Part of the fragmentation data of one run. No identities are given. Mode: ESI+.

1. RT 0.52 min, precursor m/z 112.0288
ProductMz | RA
75.0091 | 4
81.0100 | 4
83.0603 | 3
84.0154 | 21
93.0201 | 66
95.0578 | 3
99.0210 | 31
102.0271 | 8
103.0051 | 3
103.0234 | 5
106.0296 | 4
112.0284 | 100

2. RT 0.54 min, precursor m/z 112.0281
ProductMz | RA
75.0094 | 6
75.0426 | 5
82.9803 | 4
84.0149 | 17
90.0164 | 9
93.0205 | 79
97.0212 | 4
99.0190 | 22
99.0856 | 3
102.0276 | 4
106.0141 | 3
106.0293 | 6
108.0202 | 5
112.0281 | 100

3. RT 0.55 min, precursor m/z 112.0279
ProductMz | RA
75.0082 | 7
81.0048 | 3
82.9794 | 2
84.0146 | 18
90.0128 | 5
93.0200 | 100
97.0143 | 4
98.0065 | 4
99.0201 | 38
102.0257 | 4
103.0229 | 7
106.0293 | 9
108.0231 | 7
112.0283 | 85

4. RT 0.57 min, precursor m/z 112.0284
ProductMz | RA
75.0099 | 10
84.0161 | 23
84.0465 | 4
93.0213 | 100
99.0192 | 22
99.8723 | 2
100.0220 | 2
102.0264 | 8
112.0281 | 58

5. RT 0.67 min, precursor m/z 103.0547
ProductMz | RA
78.0461 | 15
91.0340 | 14
93.0211 | 10
96.0535 | 8
103.0551 | 100

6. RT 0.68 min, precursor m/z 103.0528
ProductMz | RA
87.0436 | 12
90.0145 | 15
93.0219 | 8
103.0541 | 100

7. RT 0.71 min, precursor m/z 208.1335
ProductMz | RA
91.0529 | 8
110.0648 | 10
115.0374 | 15
121.0645 | 95
122.0708 | 12
123.0211 | 6
132.9957 | 5
149.0139 | 6
160.9997 | 6
161.0498 | 7
163.0209 | 6
173.0434 | 7
179.1068 | 6
208.1308 | 100

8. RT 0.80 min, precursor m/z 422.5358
ProductMz | RA
149.0114 | 100
166.9793 | 26
167.0225 | 31
180.9762 | 28
182.9637 | 22
184.9720 | 22
230.9421 | 21
244.9094 | 22
259.0602 | 35
285.9685 | 28
295.0107 | 27
306.9233 | 22
351.0934 | 24
420.2139 | 23

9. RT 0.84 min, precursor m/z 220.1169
ProductMz | RA
86.0978 | 39
90.0560 | 43
103.0733 | 10
128.1084 | 9
132.1036 | 28
142.0867 | 9
154.0849 | 9
166.9734 | 11
173.1216 | 21
177.0130 | 10
184.0971 | 14
202.1014 | 31
218.1078 | 20
220.1154 | 100

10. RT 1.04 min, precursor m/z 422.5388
ProductMz | RA
149.0103 | 100
153.0117 | 33
167.0201 | 58
196.0932 | 31
223.0004 | 42
241.0807 | 49
289.0072 | 63
305.0098 | 43
315.0713 | 41
329.9755 | 36
331.9477 | 55
332.9327 | 65
374.3917 | 45
377.0102 | 44

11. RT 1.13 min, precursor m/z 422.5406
ProductMz | RA
98.9731 | 26
131.0004 | 30
149.0139 | 100
165.0080 | 33
214.9554 | 27
226.9563 | 30
243.9629 | 29
247.9314 | 31
281.9655 | 28
328.6979 | 31
329.1027 | 26
376.4501 | 36
377.0145 | 36
386.0182 | 28

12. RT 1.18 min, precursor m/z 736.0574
ProductMz | RA
149.0069 | 8
377.0198 | 28
386.0231 | 16
482.9568 | 9
496.5363 | 11
576.7161 | 12
601.8683 | 11
617.0309 | 12
620.9053 | 8
622.0314 | 13
643.9097 | 10
644.0113 | 100
645.0164 | 24
675.8707 | 8

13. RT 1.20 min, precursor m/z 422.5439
ProductMz | RA
117.0686 | 59
132.0053 | 41
133.0005 | 49
167.0258 | 45
232.9937 | 49
235.0289 | 65
246.9137 | 63
247.9315 | 65
257.1946 | 47
285.9448 | 43
290.9179 | 53
348.8645 | 43
377.0036 | 100
386.2017 | 43

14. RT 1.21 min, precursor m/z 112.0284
ProductMz | RA
84.0149 | 36
88.9539 | 6
90.0167 | 16
93.0194 | 100
94.0222 | 9
99.0202 | 91
107.0121 | 8
109.0375 | 10
112.0276 | 88

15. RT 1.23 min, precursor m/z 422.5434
ProductMz | RA
131.0015 | 100
149.0144 | 72
153.0114 | 40
162.0725 | 45
167.0188 | 53
195.1256 | 57
240.9506 | 43
243.0182 | 40
267.9389 | 91
309.9446 | 41
331.9531 | 43
377.0152 | 79
393.9791 | 38
409.7926 | 55

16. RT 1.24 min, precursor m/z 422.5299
ProductMz | RA
116.9859 | 47
149.0060 | 100
186.1119 | 34
223.0463 | 83
238.0418 | 37
243.9418 | 34
256.9849 | 60
310.9916 | 34
331.2195 | 36
331.9508 | 34
351.9555 | 44
365.2710 | 49
373.9603 | 39
376.4169 | 49

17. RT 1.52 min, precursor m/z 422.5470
ProductMz | RA
86.9763 | 23
112.9877 | 49
131.0036 | 100
149.0114 | 47
167.0180 | 40
223.0459 | 25
245.9295 | 23
254.9386 | 24
320.9316 | 25
328.9952 | 31
351.9532 | 23
353.8811 | 38
377.0182 | 25
414.9533 | 38

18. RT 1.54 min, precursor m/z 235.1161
ProductMz | RA
117.0579 | 6
119.0736 | 18
120.0782 | 19
144.0833 | 6
156.0796 | 8
159.0389 | 8
164.9841 | 10
166.0864 | 6
172.1133 | 12
190.1187 | 100
198.0059 | 7
203.0169 | 6
216.1219 | 6
224.9603 | 6

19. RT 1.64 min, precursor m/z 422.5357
ProductMz | RA
115.0741 | 33
129.1031 | 39
148.0784 | 43
167.0789 | 40
213.1644 | 59
246.9823 | 35
249.0395 | 35
249.1675 | 37
259.0854 | 36
285.9505 | 37
296.0282 | 69
373.9575 | 100
374.1382 | 49
413.9729 | 37

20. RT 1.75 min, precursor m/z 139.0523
ProductMz | RA
117.0361 | 7
119.0024 | 12
125.9651 | 5
127.9725 | 6
134.9715 | 3
135.0499 | 17
137.0129 | 3
139.0511 | 100

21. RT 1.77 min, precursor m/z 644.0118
ProductMz | RA
115.0365 | 8
182.0523 | 7
262.9424 | 11
272.0670 | 8
322.9559 | 11
333.0927 | 9
432.9452 | 7
464.8275 | 9
466.9110 | 10
470.5035 | 10
602.0134 | 9
621.4330 | 7
622.0023 | 8
644.0086 | 100

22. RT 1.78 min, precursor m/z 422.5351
ProductMz | RA
109.0747 | 34
131.0023 | 62
149.0104 | 59
150.0143 | 34
198.9631 | 41
246.9194 | 33
287.9372 | 33
312.0384 | 33
315.0290 | 33
331.0208 | 34
355.7896 | 35
377.0118 | 100
386.0251 | 44
410.1942 | 73

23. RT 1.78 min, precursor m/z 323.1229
ProductMz | RA
96.0476 | 12
145.0181 | 17
163.0291 | 32
189.0429 | 17
207.0540 | 19
228.9676 | 12
233.0703 | 20
251.0793 | 26
252.0844 | 14
277.0970 | 100
278.1006 | 21
279.1046 | 15
295.1021 | 13
308.7188 | 16

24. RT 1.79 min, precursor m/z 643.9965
ProductMz | RA
264.0035 | 60
294.1162 | 53
334.9030 | 46
352.9478 | 49
374.0188 | 39
403.0880 | 40
418.9427 | 60
421.9227 | 67
524.1512 | 44
524.5231 | 70
526.5033 | 53
576.9234 | 49
622.0394 | 100
624.7892 | 60

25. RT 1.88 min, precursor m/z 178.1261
ProductMz | RA
84.9369 | 16
84.9561 | 22
100.0673 | 17
118.9948 | 22
119.0505 | 25
130.9983 | 42
142.0380 | 33
149.0118 | 100
155.0044 | 19
158.0020 | 18
161.0585 | 18
164.1076 | 20
167.0206 | 39
168.0203 | 23

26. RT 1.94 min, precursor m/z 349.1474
ProductMz | RA
120.0773 | 4
120.9859 | 4
167.0164 | 4
200.2122 | 3
217.0841 | 3
259.0224 | 3
275.1066 | 13
287.1846 | 4
290.9203 | 4
292.9778 | 3
325.0746 | 4
346.9529 | 4
347.1295 | 3
349.1446 | 100

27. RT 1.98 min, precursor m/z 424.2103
ProductMz | RA
116.9866 | 31
131.0029 | 66
136.0755 | 31
149.0145 | 59
167.0185 | 45
169.0082 | 31
210.0860 | 69
227.9383 | 35
288.9503 | 31
328.0461 | 32
331.9457 | 38
370.9510 | 33
377.0124 | 62
422.1611 | 100

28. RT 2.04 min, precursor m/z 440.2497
ProductMz | RA
119.0561 | 12
126.0597 | 18
208.0694 | 10
213.1212 | 100
228.1300 | 19
229.1444 | 15
275.9903 | 13
288.1310 | 14
289.0261 | 10
351.1385 | 14
358.4414 | 9
387.2895 | 10
401.1525 | 14
430.8835 | 11

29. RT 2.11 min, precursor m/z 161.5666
ProductMz | RA
79.9820 | 19
99.9954 | 14
100.9916 | 12
106.9569 | 10
126.0440 | 93
135.0531 | 20
137.0148 | 9
139.0549 | 100
145.0182 | 25
148.0572 | 93
149.0523 | 11

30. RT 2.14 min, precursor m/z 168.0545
ProductMz | RA
84.9599 | 6
89.0597 | 6
108.0083 | 3
113.0353 | 6
124.0850 | 6
126.0424 | 13
130.9940 | 7
139.0516 | 32
143.9706 | 6
143.9942 | 4
148.0560 | 9
155.0409 | 6
162.0055 | 3
168.0549 | 100

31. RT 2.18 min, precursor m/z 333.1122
ProductMz | RA
115.0370 | 7
120.0835 | 9
131.0475 | 9
157.0386 | 10
177.0491 | 12
187.1452 | 18
195.1302 | 8
205.0970 | 7
205.9959 | 8
211.0735 | 7
275.0953 | 13
275.1239 | 11
321.1686 | 9
333.1142 | 100

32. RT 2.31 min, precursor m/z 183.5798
ProductMz | RA
100.9880 | 9
109.0314 | 6
117.0413 | 7
118.9310 | 6
126.0453 | 19
139.0501 | 23
144.0051 | 7
145.0196 | 19
148.0571 | 39
150.0573 | 6
159.9682 | 12
161.0647 | 100
163.0316 | 20
181.0383 | 17

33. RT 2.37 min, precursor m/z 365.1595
ProductMz | RA
149.0135 | 2
305.1577 | 15
363.1634 | 100
365.1559 | 5

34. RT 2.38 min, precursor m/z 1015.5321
ProductMz | RA
80.9508 | 17
181.0909 | 11
184.1073 | 11
217.1192 | 21
284.1625 | 26
397.2110 | 24
403.2177 | 15
416.2222 | 17
601.3593 | 11
613.3212 | 36
614.3223 | 15
762.0543 | 13
790.2366 | 9
1015.5338 | 100

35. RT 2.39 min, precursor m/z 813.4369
ProductMz | RA
171.1163 | 18
173.1254 | 13
199.1064 | 37
217.1189 | 11
296.1707 | 12
301.1581 | 12
314.1708 | 42
315.1693 | 15
340.1846 | 11
397.2003 | 17
512.2665 | 21
513.2869 | 21
613.3029 | 15
813.4406 | 100

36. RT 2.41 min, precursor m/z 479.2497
ProductMz | RA
101.0620 | 8
136.0766 | 31
174.0906 | 18
178.0825 | 9
192.1018 | 15
215.1360 | 45
237.1243 | 69
238.1237 | 9
265.1199 | 26
267.1509 | 9
364.1865 | 100
365.1830 | 14
383.0690 | 9
421.2094 | 18

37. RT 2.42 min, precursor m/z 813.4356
ProductMz | RA
77.0914 | 6
171.1111 | 6
173.1277 | 17
199.1084 | 22
201.1211 | 5
217.1128 | 8
302.1706 | 11
310.1394 | 8
314.1741 | 29
315.1758 | 9
397.2026 | 8
500.2688 | 6
512.2731 | 18
813.4384 | 100

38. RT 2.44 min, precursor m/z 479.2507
ProductMz | RA
116.0690 | 14
192.1046 | 14
215.1397 | 32
237.1234 | 98
265.1205 | 70
266.1242 | 15
297.0522 | 8
336.1959 | 9
351.1506 | 7
364.1278 | 12
364.1871 | 100
365.1905 | 10
457.2699 | 10
479.2496 | 23

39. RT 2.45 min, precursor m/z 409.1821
ProductMz | RA
89.0682 | 2
110.0583 | 3
173.1284 | 2
176.1124 | 2
187.0258 | 2
207.0505 | 2
311.1049 | 2
326.9876 | 2
337.0849 | 2
346.9873 | 2
373.2329 | 2
381.9613 | 3
407.1839 | 14
409.1831 | 100

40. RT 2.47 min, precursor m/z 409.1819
ProductMz | RA
170.9760 | 1
176.0686 | 1
205.0908 | 2
251.0799 | 3
261.1282 | 1
261.9968 | 1
306.1608 | 1
315.1245 | 2
319.9870 | 1
349.1895 | 6
357.7907 | 2
407.1251 | 2
407.1879 | 55
409.1835 | 100

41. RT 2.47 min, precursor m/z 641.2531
ProductMz | RA
89.0602 | 13
133.0853 | 16
156.0109 | 11
177.1131 | 9
221.1401 | 3
239.1507 | 2
271.0303 | 13
272.0351 | 3
283.1744 | 4
327.1996 | 3
371.2275 | 100
372.2327 | 19
373.2342 | 2

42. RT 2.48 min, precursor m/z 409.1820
ProductMz | RA
349.1814 | 11
407.1207 | 2
407.1880 | 100
409.1848 | 27

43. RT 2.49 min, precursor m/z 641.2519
ProductMz | RA
89.0606 | 23
133.0856 | 24
156.0129 | 12
177.1152 | 6
221.1384 | 4
265.1236 | 3
271.0301 | 15
272.0338 | 4
273.0319 | 3
327.2010 | 3
371.2268 | 100
372.2310 | 16
373.2245 | 3
527.2324 | 3

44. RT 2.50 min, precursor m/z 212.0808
ProductMz | RA
89.0497 | 7
117.0389 | 7
139.0519 | 12
146.0380 | 7
147.0381 | 7
148.0566 | 7
149.0950 | 7
154.0801 | 7
161.0644 | 28
179.1328 | 7
183.0774 | 33
190.0687 | 15
191.0616 | 7
212.0779 | 100

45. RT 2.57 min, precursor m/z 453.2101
ProductMz | RA
131.0845 | 2
139.0413 | 2
149.0188 | 2
171.1101 | 2
185.0542 | 2
221.0613 | 2
241.9580 | 2
266.1593 | 2
283.1679 | 3
336.1065 | 2
394.9557 | 2
429.1158 | 2
451.2107 | 18
453.2101 | 100

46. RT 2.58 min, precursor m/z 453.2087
ProductMz | RA
133.9657 | 1
155.0773 | 1
227.1132 | 1
229.1301 | 1
251.0755 | 2
254.2763 | 1
287.0514 | 1
325.2100 | 1
374.0888 | 1
389.1012 | 1
395.0419 | 2
412.1992 | 1
451.2078 | 7
453.2096 | 100

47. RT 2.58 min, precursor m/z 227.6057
ProductMz | RA
126.0437 | 7
139.0496 | 13
145.0174 | 19
161.0643 | 51
163.0281 | 27
181.0348 | 16
183.0783 | 68
184.0810 | 4
189.0442 | 13
205.0454 | 5
205.0917 | 100
207.0518 | 40
215.0612 | 8
225.0582 | 8

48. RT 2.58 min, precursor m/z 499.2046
ProductMz | RA
131.0032 | 5
189.0412 | 6
207.0550 | 25
233.0650 | 10
251.0755 | 8
277.0958 | 6
321.1202 | 9
409.1766 | 8
410.1747 | 6
437.2296 | 12
439.2510 | 5
453.2015 | 100
454.2026 | 26
497.2628 | 5

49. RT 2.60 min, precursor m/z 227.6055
ProductMz | RA
125.0370 | 9
139.0521 | 21
145.0167 | 32
152.0641 | 10
161.0652 | 92
163.0275 | 23
174.0726 | 10
181.0388 | 28
183.0778 | 100
189.0439 | 27
196.0876 | 9
205.0913 | 84
207.0546 | 83
225.0645 | 9

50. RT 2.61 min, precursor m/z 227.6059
ProductMz | RA
119.0041 | 11
126.0427 | 26
137.0137 | 11
145.0197 | 25
148.0557 | 19
161.0647 | 63
163.0259 | 12
181.0401 | 12
183.0776 | 50
189.0471 | 22
205.0893 | 100
207.0525 | 60
209.1245 | 13
225.0615 | 12

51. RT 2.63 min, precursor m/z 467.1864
ProductMz | RA
233.0720 | 8
252.1048 | 7
267.0923 | 10
275.0996 | 7
291.1406 | 7
292.1078 | 9
355.9354 | 7
407.1870 | 15
429.0364 | 7
446.1750 | 8
465.1228 | 7
465.1941 | 100
465.3265 | 10
467.1829 | 92

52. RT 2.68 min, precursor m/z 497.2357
ProductMz | RA
131.0801 | 1
145.0191 | 1
236.0826 | 1
238.9629 | 1
277.0943 | 2
334.2182 | 1
344.0339 | 1
382.1257 | 2
444.0007 | 1
484.2109 | 1
494.9565 | 1
495.1920 | 1
495.2419 | 8
497.2359 | 100

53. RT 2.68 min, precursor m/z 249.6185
ProductMz | RA
89.0592 | 9
139.0524 | 15
145.0164 | 7
161.0659 | 28
163.0283 | 26
174.0726 | 10
181.0395 | 10
183.0781 | 26
189.0435 | 23
196.0882 | 14
205.0898 | 36
207.0542 | 37
227.1046 | 100
233.0705 | 23

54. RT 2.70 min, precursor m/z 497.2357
ProductMz | RA
88.0437 | 1
437.2365 | 3
438.2519 | 3
495.2418 | 59
497.2355 | 100

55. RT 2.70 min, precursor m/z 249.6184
ProductMz | RA
89.0616 | 8
139.0485 | 9
145.0176 | 21
161.0652 | 22
163.0291 | 18
183.0780 | 19
189.0419 | 20
196.0864 | 8
205.0907 | 29
207.0535 | 47
225.0620 | 12
227.1030 | 100
229.1008 | 8
233.0704 | 22

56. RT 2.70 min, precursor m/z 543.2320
ProductMz | RA
189.0408 | 14
207.0538 | 10
233.0689 | 18
251.0805 | 16
252.0844 | 7
277.0931 | 20
303.1123 | 6
395.0587 | 6
453.1949 | 16
497.2264 | 100
498.2305 | 26
499.2339 | 6
523.2705 | 7
541.2830 | 15

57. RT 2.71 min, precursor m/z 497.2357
ProductMz | RA
437.2354 | 12
438.2371 | 2
495.2417 | 100
497.2364 | 23

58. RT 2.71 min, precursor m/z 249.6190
ProductMz | RA
89.0611 | 17
145.0182 | 19
152.0608 | 12
161.0655 | 37
163.0267 | 38
174.0697 | 11
183.0769 | 24
196.0894 | 11
205.0902 | 47
207.0540 | 73
225.0670 | 13
227.1038 | 100
228.0962 | 11
233.0668 | 24

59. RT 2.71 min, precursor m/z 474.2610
ProductMz | RA
87.0443 | 2
89.0597 | 34
103.0389 | 2
133.0856 | 38
177.1118 | 17
221.1386 | 4
265.1637 | 2
371.2264 | 2
415.2524 | 4
459.2797 | 100
460.2839 | 14

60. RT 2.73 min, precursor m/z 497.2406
ProductMz | RA
437.2354 | 10
438.2358 | 3
495.1673 | 2
495.2414 | 100
497.2360 | 10

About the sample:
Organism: Homo sapiens
Acquired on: maXis impact HD
Sample: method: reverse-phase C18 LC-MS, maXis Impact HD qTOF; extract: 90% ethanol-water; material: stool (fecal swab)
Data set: American Gut Phase 1 - Metabolomics
Keywords: human, stool, fecal, metabolome
